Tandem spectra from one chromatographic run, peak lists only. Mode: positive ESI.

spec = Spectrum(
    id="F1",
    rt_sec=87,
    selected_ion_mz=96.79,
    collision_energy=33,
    peakList={
    96.91: 100.00,
    95.78: 46.58
}
)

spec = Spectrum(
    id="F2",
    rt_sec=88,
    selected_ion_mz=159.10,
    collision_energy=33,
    peakList={
    158.94: 100.00,
    118.00: 3.34,
    141.04: 3.09,
    131.97: 1.87,
    139.98: 1.74,
    142.05: 1.19,
    101.98: 0.98,
    130.85: 0.93,
    144.10: 0.76,
    129.92: 0.68,
    126.89: 0.52
}
)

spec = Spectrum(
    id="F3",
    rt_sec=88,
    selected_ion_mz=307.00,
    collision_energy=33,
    peakList={
    176.07: 100.00,
    129.95: 3.59
}
)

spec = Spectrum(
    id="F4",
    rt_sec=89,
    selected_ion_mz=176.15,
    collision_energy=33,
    peakList={
    129.88: 100.00,
    159.01: 7.35,
    157.98: 4.16
}
)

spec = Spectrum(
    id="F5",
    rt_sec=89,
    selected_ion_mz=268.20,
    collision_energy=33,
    peakList={
    135.99: 100.00,
    137.11: 3.35
}
)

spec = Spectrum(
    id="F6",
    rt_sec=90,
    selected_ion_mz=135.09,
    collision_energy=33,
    peakList={
    88.97: 100.00
}
)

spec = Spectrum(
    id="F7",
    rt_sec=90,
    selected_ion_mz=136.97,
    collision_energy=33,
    peakList={
    89.86: 100.00,
    88.93: 27.17
}
)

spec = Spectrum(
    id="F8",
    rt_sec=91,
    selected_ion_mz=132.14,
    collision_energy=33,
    peakList={
    85.94: 100.00,
    132.09: 3.98
}
)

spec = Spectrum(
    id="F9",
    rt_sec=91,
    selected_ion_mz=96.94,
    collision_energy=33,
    peakList={
    97.02: 100.00,
    54.86: 4.58,
    78.76: 3.88
}
)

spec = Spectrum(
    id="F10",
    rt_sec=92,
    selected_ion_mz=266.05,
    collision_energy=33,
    peakList={
    234.07: 100.00,
    132.00: 77.69,
    135.17: 75.49,
    176.14: 57.28,
    190.10: 41.14,
    252.09: 17.27,
    251.00: 17.09,
    220.06: 15.84,
    248.40: 10.27,
    247.21: 10.18,
    219.37: 8.65,
    189.48: 6.96,
    249.11: 6.50,
    220.99: 5.00
}
)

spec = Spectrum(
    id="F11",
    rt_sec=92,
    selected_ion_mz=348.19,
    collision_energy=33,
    peakList={
    135.89: 100.00,
    330.10: 29.08,
    137.06: 5.27,
    268.13: 4.86,
    331.24: 4.36,
    119.00: 3.45
}
)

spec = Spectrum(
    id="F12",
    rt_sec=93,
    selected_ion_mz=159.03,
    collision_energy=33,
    peakList={
    159.09: 100.00,
    140.92: 4.90,
    118.01: 4.18,
    101.91: 2.25,
    139.99: 1.82,
    132.06: 1.69,
    131.03: 1.58,
    141.80: 1.39,
    144.01: 0.94,
    130.02: 0.81,
    118.94: 0.57,
    117.12: 0.55
}
)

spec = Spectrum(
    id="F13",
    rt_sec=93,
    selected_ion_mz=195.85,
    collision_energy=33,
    peakList={
    163.79: 100.00,
    177.12: 13.85,
    162.87: 8.83,
    181.69: 5.47,
    178.08: 4.96,
    179.01: 3.59
}
)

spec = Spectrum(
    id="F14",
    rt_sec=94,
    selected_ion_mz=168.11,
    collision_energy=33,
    peakList={
    151.07: 100.00
}
)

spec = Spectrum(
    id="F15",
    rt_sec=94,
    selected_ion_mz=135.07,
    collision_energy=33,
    peakList={
    88.94: 100.00,
    135.00: 7.97
}
)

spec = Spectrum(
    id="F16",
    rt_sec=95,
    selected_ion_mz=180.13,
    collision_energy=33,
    peakList={
    162.94: 100.00,
    134.05: 37.06,
    132.94: 33.01,
    162.10: 13.66,
    135.02: 6.21,
    132.00: 6.07,
    160.91: 5.72,
    147.95: 4.77,
    144.97: 3.06
}
)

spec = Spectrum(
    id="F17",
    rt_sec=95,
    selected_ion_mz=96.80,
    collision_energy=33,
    peakList={
    96.84: 100.00,
    68.79: 1.27,
    78.95: 0.38,
    55.00: 0.34
}
)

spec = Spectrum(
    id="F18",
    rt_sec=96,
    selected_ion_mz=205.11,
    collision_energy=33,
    peakList={
    187.06: 100.00,
    186.00: 46.29,
    169.98: 24.39,
    148.91: 10.97,
    169.05: 9.11,
    188.06: 7.18
}
)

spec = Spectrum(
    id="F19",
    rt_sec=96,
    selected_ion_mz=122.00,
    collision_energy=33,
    peakList={
    121.99: 100.00,
    105.02: 2.09,
    93.00: 1.88,
    102.94: 1.84,
    103.98: 1.36,
    79.00: 0.54
}
)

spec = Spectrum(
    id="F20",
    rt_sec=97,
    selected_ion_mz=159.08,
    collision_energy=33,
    peakList={
    159.10: 100.00,
    140.97: 6.98,
    118.01: 3.80,
    139.83: 2.89,
    101.85: 2.55,
    141.87: 2.19,
    131.10: 1.47,
    132.08: 1.40,
    130.04: 1.06,
    127.02: 0.95,
    144.06: 0.89,
    113.04: 0.66,
    119.05: 0.60,
    116.97: 0.57
}
)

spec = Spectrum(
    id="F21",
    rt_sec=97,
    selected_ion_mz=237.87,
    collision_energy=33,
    peakList={
    213.14: 100.00,
    185.10: 40.97,
    72.01: 28.17,
    147.18: 17.75,
    214.22: 11.04,
    186.27: 5.56,
    228.94: 5.39,
    129.89: 3.97,
    219.72: 3.87,
    226.10: 3.72
}
)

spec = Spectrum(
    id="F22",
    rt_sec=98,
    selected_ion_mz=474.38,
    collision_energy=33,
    peakList={
    262.24: 100.00,
    226.21: 24.11,
    244.19: 18.76,
    375.41: 15.81,
    328.28: 13.75,
    245.09: 13.35,
    147.06: 10.68,
    263.30: 9.17,
    456.35: 8.35,
    213.10: 7.56,
    209.12: 6.05,
    439.46: 5.98,
    227.13: 3.59,
    376.41: 3.19
}
)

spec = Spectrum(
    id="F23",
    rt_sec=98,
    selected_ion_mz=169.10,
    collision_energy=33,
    peakList={
    152.01: 100.00,
    122.98: 24.56,
    141.01: 8.41
}
)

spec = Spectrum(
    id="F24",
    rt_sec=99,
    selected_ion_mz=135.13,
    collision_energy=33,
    peakList={
    88.89: 100.00,
    134.97: 16.58
}
)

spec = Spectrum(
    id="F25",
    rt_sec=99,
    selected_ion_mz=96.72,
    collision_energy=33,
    peakList={
    96.89: 100.00,
    95.82: 45.09
}
)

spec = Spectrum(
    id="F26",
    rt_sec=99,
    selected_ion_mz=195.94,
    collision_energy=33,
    peakList={
    163.90: 100.00,
    177.18: 12.19,
    162.95: 7.42,
    178.12: 6.17,
    181.62: 5.41
}
)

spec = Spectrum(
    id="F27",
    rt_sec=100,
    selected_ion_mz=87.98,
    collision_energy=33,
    peakList={
    87.98: 100.00,
    71.02: 1.31
}
)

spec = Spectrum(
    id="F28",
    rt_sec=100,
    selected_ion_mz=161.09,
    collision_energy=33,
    peakList={
    144.05: 100.00,
    106.89: 27.93,
    88.04: 18.26,
    131.97: 9.59,
    161.01: 9.32,
    142.96: 6.62,
    105.87: 6.07,
    129.88: 5.24,
    132.89: 4.08,
    141.95: 4.07,
    128.91: 3.67,
    146.08: 3.47
}
)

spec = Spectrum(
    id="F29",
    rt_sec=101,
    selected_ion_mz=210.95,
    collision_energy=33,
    peakList={
    192.81: 100.00,
    177.90: 45.73,
    87.96: 11.60,
    175.10: 11.20,
    194.00: 9.15,
    174.45: 5.94,
    179.01: 5.48,
    165.08: 3.08
}
)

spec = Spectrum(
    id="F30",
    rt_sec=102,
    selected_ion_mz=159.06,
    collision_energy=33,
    peakList={
    159.11: 100.00,
    140.98: 7.84,
    139.98: 3.13,
    101.89: 2.77,
    118.11: 2.76,
    132.02: 2.13,
    142.05: 1.60,
    131.04: 1.53,
    126.91: 1.10,
    129.91: 1.00,
    144.09: 0.97,
    116.10: 0.77,
    84.00: 0.55
}
)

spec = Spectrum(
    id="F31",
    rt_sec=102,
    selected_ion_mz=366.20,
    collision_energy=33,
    peakList={
    279.04: 100.00,
    347.24: 5.55,
    205.01: 5.47,
    149.04: 3.06
}
)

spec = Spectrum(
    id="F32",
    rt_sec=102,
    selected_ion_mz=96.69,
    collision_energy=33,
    peakList={
    96.98: 100.00,
    95.83: 35.77
}
)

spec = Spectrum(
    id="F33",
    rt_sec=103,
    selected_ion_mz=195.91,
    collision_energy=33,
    peakList={
    163.92: 100.00,
    163.23: 13.27,
    177.07: 10.59,
    178.07: 6.34,
    181.85: 4.05,
    179.03: 3.23
}
)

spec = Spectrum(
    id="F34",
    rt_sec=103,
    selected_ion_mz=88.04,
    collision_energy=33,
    peakList={
    87.92: 100.00,
    70.91: 0.64
}
)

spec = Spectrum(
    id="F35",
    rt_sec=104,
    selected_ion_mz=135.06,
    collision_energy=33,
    peakList={
    88.89: 100.00,
    134.90: 21.92
}
)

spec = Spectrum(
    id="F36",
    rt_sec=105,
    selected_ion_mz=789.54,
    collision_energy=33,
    peakList={
    732.59: 100.00,
    706.55: 99.51,
    707.69: 41.33,
    627.52: 33.28,
    733.52: 31.45,
    746.55: 31.05,
    285.33: 29.59,
    747.77: 11.97,
    758.53: 11.65,
    447.48: 10.67,
    628.51: 10.50,
    771.56: 10.21,
    391.59: 9.08,
    609.45: 5.73
}
)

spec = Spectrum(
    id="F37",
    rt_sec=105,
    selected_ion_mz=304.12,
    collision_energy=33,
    peakList={
    286.82: 100.00,
    199.13: 16.47,
    285.45: 3.85
}
)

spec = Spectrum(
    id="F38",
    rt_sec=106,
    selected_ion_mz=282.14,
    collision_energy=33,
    peakList={
    229.01: 100.00,
    84.97: 47.27,
    264.12: 44.87,
    265.01: 14.92,
    206.93: 11.03,
    247.09: 8.44,
    162.85: 8.24,
    119.91: 6.15,
    135.97: 5.03,
    205.90: 4.97,
    151.05: 4.49,
    102.96: 4.10,
    150.03: 3.76,
    204.78: 3.30
}
)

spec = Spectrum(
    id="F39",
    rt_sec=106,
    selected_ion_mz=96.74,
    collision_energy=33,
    peakList={
    96.93: 100.00,
    67.98: 0.90
}
)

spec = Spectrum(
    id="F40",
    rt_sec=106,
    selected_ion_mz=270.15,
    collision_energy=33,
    peakList={
    253.01: 100.00
}
)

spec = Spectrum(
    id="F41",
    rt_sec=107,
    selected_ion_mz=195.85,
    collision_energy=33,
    peakList={
    163.94: 100.00,
    177.12: 12.21,
    163.01: 9.97,
    178.18: 6.62,
    181.76: 4.78,
    179.03: 3.36
}
)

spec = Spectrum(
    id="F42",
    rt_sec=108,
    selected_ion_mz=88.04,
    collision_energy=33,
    peakList={
    87.91: 100.00,
    70.94: 0.58
}
)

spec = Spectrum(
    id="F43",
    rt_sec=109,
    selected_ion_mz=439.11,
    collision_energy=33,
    peakList={
    219.98: 100.00,
    174.09: 9.23
}
)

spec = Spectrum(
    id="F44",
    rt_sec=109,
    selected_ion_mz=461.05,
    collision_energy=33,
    peakList={
    242.11: 100.00
}
)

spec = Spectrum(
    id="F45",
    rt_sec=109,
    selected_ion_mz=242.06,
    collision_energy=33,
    peakList={
    196.02: 100.00,
    119.88: 68.80,
    145.05: 23.19,
    225.05: 14.09,
    223.14: 13.93,
    224.14: 10.58,
    197.01: 9.22,
    121.02: 4.62,
    194.81: 3.26
}
)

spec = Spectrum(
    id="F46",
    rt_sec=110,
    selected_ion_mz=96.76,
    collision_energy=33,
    peakList={
    96.94: 100.00,
    95.94: 41.87
}
)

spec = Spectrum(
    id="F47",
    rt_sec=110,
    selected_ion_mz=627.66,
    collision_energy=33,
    peakList={
    219.06: 100.00,
    570.44: 79.88,
    544.48: 65.43,
    571.47: 22.05,
    584.50: 18.71,
    545.53: 15.22,
    188.08: 11.35,
    285.26: 9.22,
    609.49: 8.03,
    465.44: 7.88,
    220.25: 7.84,
    585.56: 7.54,
    193.10: 7.32,
    211.12: 6.26
}
)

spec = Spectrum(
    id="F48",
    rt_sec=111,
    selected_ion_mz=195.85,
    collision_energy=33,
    peakList={
    163.92: 100.00,
    163.17: 16.26,
    177.12: 11.49,
    138.11: 6.71,
    181.63: 5.77,
    178.12: 4.67,
    179.15: 4.09
}
)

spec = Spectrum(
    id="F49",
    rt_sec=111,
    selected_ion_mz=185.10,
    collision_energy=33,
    peakList={
    133.93: 100.00,
    167.00: 14.55,
    166.07: 4.94,
    168.07: 4.81,
    157.15: 3.24
}
)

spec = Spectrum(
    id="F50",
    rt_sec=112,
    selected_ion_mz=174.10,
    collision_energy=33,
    peakList={
    128.08: 100.00,
    127.12: 47.00,
    126.16: 9.00,
    157.11: 4.86,
    156.00: 4.05
}
)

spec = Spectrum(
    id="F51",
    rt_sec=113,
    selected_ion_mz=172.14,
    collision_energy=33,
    peakList={
    126.00: 100.00,
    126.97: 54.15,
    125.08: 33.15,
    154.98: 6.20,
    123.99: 3.80,
    153.98: 3.60
}
)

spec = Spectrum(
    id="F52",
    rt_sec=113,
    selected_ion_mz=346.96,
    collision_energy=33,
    peakList={
    174.07: 100.00,
    173.11: 99.80,
    175.08: 5.04,
    128.05: 4.98,
    172.10: 4.91,
    127.08: 4.83
}
)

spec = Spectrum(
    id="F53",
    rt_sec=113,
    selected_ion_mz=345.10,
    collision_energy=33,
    peakList={
    172.19: 100.00,
    173.13: 97.27,
    174.13: 59.08,
    171.14: 47.27,
    126.03: 4.86,
    127.00: 4.03
}
)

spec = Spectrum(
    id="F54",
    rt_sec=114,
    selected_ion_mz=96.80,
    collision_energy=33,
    peakList={
    96.88: 100.00,
    69.02: 1.90
}
)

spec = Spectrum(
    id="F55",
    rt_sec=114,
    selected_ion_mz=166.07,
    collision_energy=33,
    peakList={
    119.99: 100.00,
    148.89: 4.12
}
)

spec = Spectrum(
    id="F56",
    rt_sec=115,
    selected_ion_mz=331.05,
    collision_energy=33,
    peakList={
    165.93: 100.00,
    120.06: 9.17
}
)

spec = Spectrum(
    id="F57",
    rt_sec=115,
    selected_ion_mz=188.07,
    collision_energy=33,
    peakList={
    171.13: 100.00,
    170.11: 82.37,
    155.05: 61.91,
    169.01: 50.00,
    155.91: 25.81,
    159.10: 10.02,
    106.02: 8.82,
    146.03: 8.73,
    152.01: 8.01,
    87.88: 6.53,
    153.12: 5.77,
    145.00: 5.35,
    173.13: 4.92,
    127.01: 4.66
}
)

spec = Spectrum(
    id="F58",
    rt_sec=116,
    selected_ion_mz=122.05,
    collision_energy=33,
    peakList={
    104.87: 100.00,
    122.02: 42.41
}
)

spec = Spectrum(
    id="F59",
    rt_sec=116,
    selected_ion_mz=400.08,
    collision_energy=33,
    peakList={
    121.98: 100.00,
    278.93: 30.54,
    268.29: 11.46
}
)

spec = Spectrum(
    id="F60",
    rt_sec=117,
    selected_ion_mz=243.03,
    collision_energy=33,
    peakList={
    122.02: 100.00,
    105.01: 4.43
}
)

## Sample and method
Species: Nicotiana tabacum
Sample: method: LC-MS positive ion mode, Thermo LTQ; strain: White Burley; material: leaf
Project: M-CMV infected Nicotiana tabacum
